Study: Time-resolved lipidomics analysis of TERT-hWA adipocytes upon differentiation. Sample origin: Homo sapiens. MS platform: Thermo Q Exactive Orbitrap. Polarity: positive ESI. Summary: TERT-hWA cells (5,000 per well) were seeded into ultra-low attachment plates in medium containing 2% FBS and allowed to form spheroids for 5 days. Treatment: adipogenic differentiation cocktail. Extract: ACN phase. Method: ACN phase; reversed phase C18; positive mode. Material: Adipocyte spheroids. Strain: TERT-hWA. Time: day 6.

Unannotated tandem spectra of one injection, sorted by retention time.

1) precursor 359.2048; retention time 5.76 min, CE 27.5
341.2112: 11 / 232.9076: 10 / 222.8792: 55 / 164.9208: 100 / 97.0079: 8 / 91.0547: 4

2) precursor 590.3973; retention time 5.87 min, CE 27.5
545.3385: 26 / 489.2780: 38 / 479.2924: 16 / 475.2979: 16 / 433.2157: 18 / 423.2290: 29 / 419.2349: 51 / 363.1726: 100 / 307.1096: 15 / 252.0143: 4 / 97.0082: 7 / 97.0055: 5

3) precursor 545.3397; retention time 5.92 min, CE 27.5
489.2774: 5 / 479.2925: 5 / 433.2147: 11 / 423.2303: 23 / 419.2354: 21 / 367.1671: 7 / 363.1724: 100 / 307.1098: 32 / 251.0476: 5 / 97.0076: 5

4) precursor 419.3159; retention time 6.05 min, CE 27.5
209.0808: 8 / 191.0708: 6 / 167.0343: 8 / 149.0236: 48 / 85.1018: 52 / 71.0863: 100 / 57.0708: 46

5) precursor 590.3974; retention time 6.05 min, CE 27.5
545.3403: 19 / 535.3542: 6 / 489.2768: 33 / 479.2934: 20 / 475.2980: 13 / 433.2147: 19 / 423.2301: 20 / 419.2352: 46 / 363.1723: 100 / 307.1105: 17 / 97.0092: 5 / 97.0063: 8

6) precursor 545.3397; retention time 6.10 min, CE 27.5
489.2774: 7 / 479.2916: 6 / 433.2140: 8 / 423.2304: 24 / 419.2355: 20 / 367.1668: 7 / 363.1724: 100 / 307.1098: 31 / 251.0472: 7 / 57.0707: 4

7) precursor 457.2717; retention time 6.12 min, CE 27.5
457.2764: 100 / 384.7622: 19 / 291.0933: 21 / 259.0058: 16 / 246.9909: 16 / 230.9471: 20 / 206.0118: 16 / 164.9210: 24 / 117.8981: 15 / 97.0077: 81 / 92.0786: 16 / 83.0864: 15 / 83.0193: 16 / 59.0550: 17

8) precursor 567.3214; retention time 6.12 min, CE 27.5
567.3220: 100 / 226.9518: 98 / 158.9643: 45 / 97.0080: 5 / 90.9772: 26 / 63.0357: 5

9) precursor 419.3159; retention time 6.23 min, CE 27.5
209.0812: 10 / 191.0705: 8 / 167.0342: 7 / 149.0236: 51 / 85.1019: 60 / 71.0863: 100 / 57.0708: 45

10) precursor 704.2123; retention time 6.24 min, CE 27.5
417.1265: 23 / 415.1286: 27 / 361.0262: 71 / 360.0291: 41 / 359.0292: 66 / 357.0667: 94 / 356.0701: 49 / 355.0699: 100 / 301.0594: 32 / 299.0628: 53 / 287.0070: 38 / 285.0102: 66 / 226.9517: 50 / 225.0607: 23 / 225.0436: 26 / 223.0644: 58 / 167.0557: 38 / 158.9645: 22 / 133.1046: 25 / 97.0083: 25 / 91.0580: 96 / 73.0475: 32

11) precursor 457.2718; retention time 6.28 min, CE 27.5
457.2768: 100 / 427.4488: 17 / 400.1980: 14 / 255.1188: 13 / 212.0446: 14 / 171.9705: 13 / 119.9131: 12 / 110.9329: 13 / 97.0077: 42 / 90.9771: 17

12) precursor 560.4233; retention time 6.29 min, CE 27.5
306.8522: 5 / 288.9223: 10 / 220.9355: 4 / 102.1283: 100 / 97.0083: 8 / 66.0818: 29 / 60.0816: 5

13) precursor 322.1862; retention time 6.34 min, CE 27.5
196.0986: 44 / 187.0964: 100 / 187.0207: 36 / 157.0496: 51 / 128.9541: 58 / 118.1094: 38 / 97.0082: 79 / 89.0603: 66

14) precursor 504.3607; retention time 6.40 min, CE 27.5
463.2970: 6 / 459.3044: 8 / 407.2351: 17 / 403.2403: 32 / 347.1776: 100 / 300.8955: 24 / 291.1147: 18 / 232.9083: 46 / 164.9208: 13 / 97.0061: 6 / 96.9224: 5

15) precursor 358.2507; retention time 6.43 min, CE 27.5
324.2690: 6 / 275.1408: 15 / 232.9082: 18 / 222.8795: 56 / 218.7449: 6 / 215.0838: 45 / 164.9207: 100 / 159.0207: 11 / 153.8991: 6 / 149.0238: 44 / 97.0089: 17 / 97.0057: 11 / 91.0549: 87 / 65.9049: 14 / 65.9030: 73

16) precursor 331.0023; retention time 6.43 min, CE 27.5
176.9896: 16 / 174.9928: 11 / 159.0420: 27 / 98.9847: 100 / 97.0091: 4 / 80.9485: 6

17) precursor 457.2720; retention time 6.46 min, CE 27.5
457.2777: 100 / 319.7331: 11 / 312.3141: 12 / 249.7381: 11 / 240.7442: 12 / 97.0082: 23 / 97.0055: 17

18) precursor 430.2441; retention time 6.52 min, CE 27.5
373.7672: 5 / 346.9423: 5 / 327.3834: 5 / 311.2950: 17 / 265.9349: 5 / 246.9910: 5 / 243.7883: 4 / 226.9517: 50 / 213.0576: 5 / 206.2155: 4 / 158.9643: 100 / 102.1283: 7 / 97.0070: 16 / 90.9773: 67 / 82.9456: 5 / 80.9485: 14 / 66.0075: 38 / 66.0055: 15

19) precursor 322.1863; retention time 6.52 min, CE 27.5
187.0968: 100 / 172.1257: 31 / 158.8469: 33 / 157.0498: 60 / 145.1229: 43 / 128.9538: 47 / 101.9630: 35 / 97.0085: 79 / 97.0058: 46 / 53.9429: 30

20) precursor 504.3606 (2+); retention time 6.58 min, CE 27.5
463.2979: 15 / 459.3029: 11 / 452.2649: 6 / 448.2700: 51 / 447.2671: 8 / 424.2343: 8 / 407.2347: 12 / 403.2404: 40 / 392.2071: 100 / 391.2038: 40 / 364.1758: 24 / 363.1719: 15 / 347.1774: 59 / 336.1436: 8 / 335.1410: 7 / 308.1127: 8 / 307.1098: 5 / 300.8956: 44 / 291.1149: 6 / 232.9081: 51 / 164.9207: 7 / 97.0072: 7

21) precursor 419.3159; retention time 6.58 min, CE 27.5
209.0812: 12 / 191.0707: 8 / 167.0341: 7 / 149.0236: 61 / 97.0065: 4 / 85.1018: 55 / 71.0863: 100 / 57.0707: 43

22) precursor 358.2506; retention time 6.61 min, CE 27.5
275.1409: 15 / 266.1584: 7 / 232.9084: 23 / 222.8793: 68 / 216.0515: 6 / 215.0836: 34 / 209.0817: 7 / 164.9208: 100 / 159.0211: 8 / 149.0237: 34 / 122.8494: 5 / 112.1117: 5 / 97.0093: 15 / 97.0059: 24 / 96.9224: 7 / 91.0549: 76 / 87.0448: 6 / 68.0437: 5 / 61.9779: 5

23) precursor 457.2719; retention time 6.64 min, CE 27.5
457.2772: 100 / 452.2051: 15 / 443.1065: 17 / 379.7881: 16 / 365.0403: 16 / 332.8545: 16 / 234.1467: 14 / 121.9647: 16 / 118.1329: 16 / 97.0093: 25 / 97.0060: 47 / 68.9727: 13

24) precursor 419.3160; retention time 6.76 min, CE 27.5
209.0810: 15 / 191.0706: 10 / 167.0341: 6 / 149.0236: 73 / 97.0066: 5 / 85.1019: 54 / 71.0863: 100 / 57.0708: 46

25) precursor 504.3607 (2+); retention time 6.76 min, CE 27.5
519.3599: 7 / 504.3629: 5 / 463.2988: 19 / 459.3026: 18 / 448.2693: 17 / 447.2659: 5 / 424.2330: 5 / 407.2345: 24 / 403.2404: 62 / 392.2069: 44 / 391.2034: 17 / 368.8829: 7 / 364.1752: 12 / 363.1730: 6 / 347.1774: 93 / 308.1128: 4 / 300.8956: 95 / 291.1144: 9 / 232.9081: 100 / 164.9205: 18 / 97.0059: 7 / 96.9223: 8

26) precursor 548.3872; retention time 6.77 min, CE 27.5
503.3298: 25 / 451.2604: 13 / 447.2665: 77 / 391.2039: 100 / 366.1017: 8 / 363.1723: 18 / 307.1098: 11 / 226.9519: 15 / 218.9199: 38 / 216.9233: 41 / 208.8917: 10 / 158.9645: 11 / 118.9884: 7 / 105.8612: 7 / 97.0087: 11 / 97.0057: 16 / 90.9773: 14 / 82.9456: 11 / 80.9484: 10 / 66.0194: 33 / 66.0174: 49

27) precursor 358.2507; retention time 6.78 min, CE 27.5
236.1938: 7 / 232.9088: 17 / 222.8795: 75 / 215.0832: 41 / 209.0814: 8 / 205.7843: 8 / 164.9208: 95 / 159.0207: 9 / 149.0237: 51 / 110.0688: 6 / 97.0072: 23 / 95.0828: 7 / 91.0549: 100 / 90.9770: 6 / 68.9372: 6 / 59.9652: 6 / 59.0500: 6

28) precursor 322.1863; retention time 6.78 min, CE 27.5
263.1629: 37 / 239.2204: 30 / 207.9351: 39 / 194.9712: 29 / 194.1337: 27 / 187.0968: 82 / 161.0809: 34 / 157.0498: 36 / 143.1841: 37 / 143.0706: 38 / 128.9541: 61 / 111.8562: 27 / 104.9289: 28 / 97.0076: 100 / 89.0603: 57

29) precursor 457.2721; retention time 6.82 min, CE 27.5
457.2762: 100 / 373.1967: 13 / 352.7972: 13 / 131.8230: 13 / 113.0799: 13 / 97.0082: 44 / 97.0054: 13

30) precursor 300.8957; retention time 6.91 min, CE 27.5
232.9082: 10 / 164.9209: 100 / 65.9561: 5

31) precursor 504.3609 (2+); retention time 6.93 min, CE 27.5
463.2971: 10 / 459.3027: 9 / 407.2352: 17 / 403.2399: 31 / 368.8835: 8 / 347.1776: 60 / 300.8958: 84 / 232.9082: 100 / 164.9211: 15 / 97.0061: 11 / 96.9226: 4

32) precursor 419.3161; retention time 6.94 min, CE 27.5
209.0811: 13 / 191.0708: 12 / 167.0343: 6 / 164.9209: 9 / 149.0236: 86 / 97.0077: 6 / 85.1019: 54 / 71.0864: 100 / 57.0708: 43

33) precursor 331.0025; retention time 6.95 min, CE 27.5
176.9895: 14 / 174.9924: 9 / 159.0421: 24 / 100.9890: 4 / 98.9847: 100 / 97.0077: 7 / 80.9486: 8 / 66.0531: 14 / 66.0511: 7

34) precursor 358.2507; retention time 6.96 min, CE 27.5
275.1407: 13 / 261.7452: 5 / 232.9080: 12 / 222.8797: 46 / 221.2471: 6 / 215.0838: 35 / 209.0808: 7 / 164.9209: 100 / 159.0210: 8 / 149.0236: 32 / 97.0082: 16 / 97.0054: 5 / 96.9224: 6 / 91.0548: 59

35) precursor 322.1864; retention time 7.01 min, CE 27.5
299.0618: 51 / 289.3546: 31 / 283.1680: 34 / 229.7712: 39 / 187.0969: 100 / 145.1223: 39 / 142.8699: 31 / 128.9537: 55 / 128.1178: 40 / 97.0089: 65 / 97.0057: 62 / 89.0602: 37 / 50.9798: 25

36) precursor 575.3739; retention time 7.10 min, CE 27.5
501.3008: 100 / 473.3058: 6 / 445.2379: 16 / 408.9893: 4 / 226.9516: 4 / 97.0080: 15

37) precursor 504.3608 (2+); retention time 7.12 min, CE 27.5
463.2969: 15 / 459.3027: 11 / 407.2343: 12 / 403.2402: 40 / 368.8829: 10 / 347.1772: 56 / 300.8958: 93 / 291.1146: 9 / 291.0202: 4 / 242.9264: 6 / 234.8830: 4 / 232.9082: 100 / 164.9208: 18 / 148.0776: 4 / 97.0081: 13 / 96.9224: 5 / 89.0603: 4

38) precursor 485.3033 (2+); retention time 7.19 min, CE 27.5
958.4397: 35 / 868.2520: 33 / 749.8657: 40 / 668.7717: 36 / 471.1728: 30 / 464.3012: 34 / 332.8641: 39 / 311.4884: 35 / 304.7645: 30 / 301.6858: 32 / 290.8667: 77 / 232.9087: 58 / 222.8798: 96 / 164.9211: 84 / 140.9681: 30 / 136.3816: 30 / 128.9540: 66 / 119.0687: 36 / 97.0078: 100 / 93.0035: 30 / 90.9771: 36 / 69.5766: 29

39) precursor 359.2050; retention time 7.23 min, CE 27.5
341.2117: 8 / 232.9081: 17 / 222.8795: 54 / 164.9208: 100 / 107.0709: 5 / 97.0081: 11 / 96.9225: 9 / 91.0550: 5 / 89.0604: 6 / 65.9036: 39 / 57.0708: 5

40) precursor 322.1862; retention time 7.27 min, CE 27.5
299.0623: 51 / 294.1743: 39 / 248.1918: 30 / 220.8222: 33 / 187.0970: 100 / 161.0815: 39 / 157.0497: 55 / 128.9537: 56 / 97.0080: 88 / 95.9772: 31 / 89.0604: 49 / 83.9704: 33 / 64.9009: 30

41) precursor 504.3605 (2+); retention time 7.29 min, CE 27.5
983.8850: 4 / 463.2973: 11 / 459.3031: 7 / 407.2338: 7 / 403.2406: 25 / 368.8821: 9 / 347.1778: 43 / 300.8957: 97 / 291.1147: 8 / 232.9081: 100 / 164.9207: 20 / 97.0069: 10 / 96.9223: 12

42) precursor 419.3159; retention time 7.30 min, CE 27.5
222.8793: 5 / 209.0813: 15 / 191.0706: 10 / 167.0341: 8 / 164.9209: 12 / 156.9485: 4 / 149.0236: 66 / 147.9983: 6 / 97.0084: 5 / 97.0058: 5 / 85.1019: 53 / 71.0863: 100 / 57.0708: 44

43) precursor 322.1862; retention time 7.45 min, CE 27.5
303.7279: 43 / 270.2325: 51 / 246.1792: 45 / 187.0971: 100 / 171.0818: 50 / 157.0499: 64 / 155.1105: 44 / 151.0963: 65 / 97.0088: 48 / 97.0062: 86 / 74.0973: 44 / 67.0963: 38 / 57.0707: 41

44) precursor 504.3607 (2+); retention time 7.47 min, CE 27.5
973.8012: 5 / 573.9470: 4 / 463.2975: 9 / 459.3024: 9 / 407.2367: 8 / 403.2404: 26 / 368.8841: 12 / 347.1771: 39 / 328.7157: 4 / 300.8956: 100 / 232.9081: 99 / 174.9382: 4 / 164.9207: 12 / 97.0088: 9 / 96.9223: 13

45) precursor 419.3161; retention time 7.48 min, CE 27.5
354.8440: 5 / 307.1113: 6 / 300.0819: 4 / 282.8353: 5 / 209.0810: 11 / 191.0711: 7 / 167.0340: 6 / 164.9208: 8 / 153.0615: 5 / 149.0237: 66 / 147.9982: 7 / 85.1018: 52 / 80.9485: 5 / 71.0863: 100 / 57.0708: 44

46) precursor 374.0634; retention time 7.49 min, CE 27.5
313.8952: 34 / 174.9923: 90 / 164.9207: 33 / 145.8843: 35 / 133.0419: 38 / 98.9847: 84 / 97.0069: 100 / 90.9772: 60 / 75.8953: 34 / 75.0270: 36 / 73.0281: 37 / 65.9724: 36 / 61.9538: 32

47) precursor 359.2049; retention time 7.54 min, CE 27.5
341.2118: 5 / 251.9554: 4 / 232.9085: 19 / 222.8794: 65 / 164.9208: 100 / 97.0068: 12 / 96.9223: 7 / 91.0548: 6 / 89.0605: 4 / 57.0707: 9

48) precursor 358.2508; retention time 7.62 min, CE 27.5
358.2542: 11 / 351.4158: 8 / 275.1417: 17 / 271.1454: 8 / 247.7345: 7 / 232.9081: 10 / 222.8795: 66 / 222.1718: 7 / 215.0834: 50 / 209.0817: 11 / 169.0860: 7 / 164.9208: 100 / 159.0205: 8 / 149.0237: 42 / 97.0086: 14 / 97.0059: 10 / 96.9223: 9 / 91.9265: 8 / 91.0549: 93 / 85.9269: 7 / 60.0925: 7 / 51.0623: 8

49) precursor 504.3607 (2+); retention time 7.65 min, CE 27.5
863.9956: 4 / 519.3597: 4 / 463.2988: 6 / 459.3034: 6 / 407.2358: 7 / 403.2403: 22 / 368.8833: 11 / 347.1776: 30 / 300.8958: 96 / 242.9260: 4 / 232.9082: 100 / 164.9209: 19 / 97.0082: 7 / 96.9224: 9

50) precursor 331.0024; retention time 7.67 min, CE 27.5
176.9895: 13 / 174.9925: 5 / 159.0420: 21 / 98.9847: 100 / 97.0081: 4 / 80.9486: 6

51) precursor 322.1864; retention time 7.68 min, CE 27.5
258.7222: 34 / 187.0970: 74 / 167.0975: 32 / 165.1718: 28 / 157.0498: 97 / 153.1356: 30 / 132.8595: 29 / 99.0446: 41 / 97.0071: 100 / 93.1084: 29 / 89.0603: 50 / 81.0169: 29

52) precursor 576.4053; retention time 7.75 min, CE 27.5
485.3073: 8 / 447.2535: 62 / 429.2431: 44 / 391.1909: 100 / 387.3036: 4 / 373.1798: 21 / 335.1282: 6 / 158.9646: 6 / 97.0073: 17 / 90.9772: 7 / 57.0707: 9

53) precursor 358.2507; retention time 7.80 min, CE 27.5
275.1418: 16 / 271.1460: 11 / 238.2217: 8 / 232.9080: 16 / 222.8795: 59 / 215.0830: 44 / 209.0813: 8 / 168.8961: 8 / 164.9208: 100 / 159.0209: 12 / 153.0601: 9 / 149.0236: 40 / 97.0089: 23 / 97.0055: 21 / 91.0549: 90 / 90.9772: 9

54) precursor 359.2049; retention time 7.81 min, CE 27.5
232.9084: 14 / 222.8795: 57 / 164.9208: 100 / 149.0235: 6 / 97.0070: 11 / 96.9224: 8 / 91.0550: 6 / 80.9484: 4 / 57.0707: 4

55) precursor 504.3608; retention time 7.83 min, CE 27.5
430.2469: 4 / 407.2350: 7 / 403.2403: 9 / 364.7978: 4 / 347.1776: 33 / 322.3006: 4 / 300.8961: 46 / 232.9083: 100 / 220.2285: 4 / 164.9208: 21 / 106.9508: 5 / 102.0979: 4 / 97.0075: 10 / 96.9223: 12

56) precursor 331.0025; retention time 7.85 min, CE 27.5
204.9133: 4 / 176.9896: 14 / 174.9922: 8 / 159.0420: 24 / 98.9848: 100 / 80.9486: 7

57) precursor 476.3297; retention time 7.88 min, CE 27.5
463.2975: 11 / 459.3019: 5 / 407.2353: 29 / 403.2404: 23 / 347.1776: 100 / 291.1151: 18 / 222.8798: 5 / 164.9209: 6 / 133.0865: 5 / 128.9537: 6 / 97.0071: 14 / 90.9774: 5 / 66.0176: 42

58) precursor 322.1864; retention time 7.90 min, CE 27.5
313.0459: 29 / 221.2604: 30 / 187.0968: 69 / 180.8945: 40 / 157.0498: 41 / 143.0706: 47 / 128.9538: 67 / 97.0072: 100 / 71.0863: 33 / 59.9597: 33 / 57.0707: 34

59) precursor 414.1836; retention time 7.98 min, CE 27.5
368.4343: 9 / 358.1877: 9 / 327.0781: 45 / 302.1449: 100 / 301.1416: 52 / 261.3128: 9 / 195.0798: 10 / 189.0166: 17 / 171.0054: 18 / 166.9337: 9 / 164.9212: 9 / 158.9641: 12 / 130.8234: 10 / 102.1283: 37 / 97.0083: 26 / 97.0054: 10 / 90.9773: 18 / 88.1128: 19 / 82.9456: 19 / 80.9485: 10 / 66.0177: 49 / 66.0157: 55

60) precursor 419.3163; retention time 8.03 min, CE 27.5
367.8645: 6 / 307.1100: 5 / 274.9359: 5 / 254.0832: 5 / 250.3055: 4 / 234.0853: 4 / 209.0818: 11 / 191.0703: 8 / 167.0349: 5 / 164.9206: 18 / 149.0235: 45 / 147.9982: 5 / 141.9639: 4 / 120.9958: 5 / 97.0082: 9 / 97.0054: 7 / 94.9408: 5 / 85.1018: 45 / 71.0863: 100 / 67.0937: 4 / 57.0708: 44

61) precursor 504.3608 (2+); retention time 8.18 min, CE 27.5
581.0501: 5 / 463.2960: 8 / 407.2343: 10 / 403.2401: 26 / 368.8828: 9 / 347.1775: 36 / 324.9768: 4 / 300.8958: 96 / 242.9255: 5 / 232.9083: 100 / 164.9208: 15 / 128.9539: 4 / 106.9508: 5 / 97.0075: 10 / 96.9223: 12

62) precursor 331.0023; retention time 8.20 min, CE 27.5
176.9895: 12 / 174.9926: 6 / 159.0420: 25 / 98.9848: 100 / 80.9486: 5

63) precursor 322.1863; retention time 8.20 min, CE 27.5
299.0627: 36 / 187.0970: 79 / 161.0810: 32 / 97.0655: 29 / 97.0085: 100 / 97.0052: 57 / 89.0604: 51
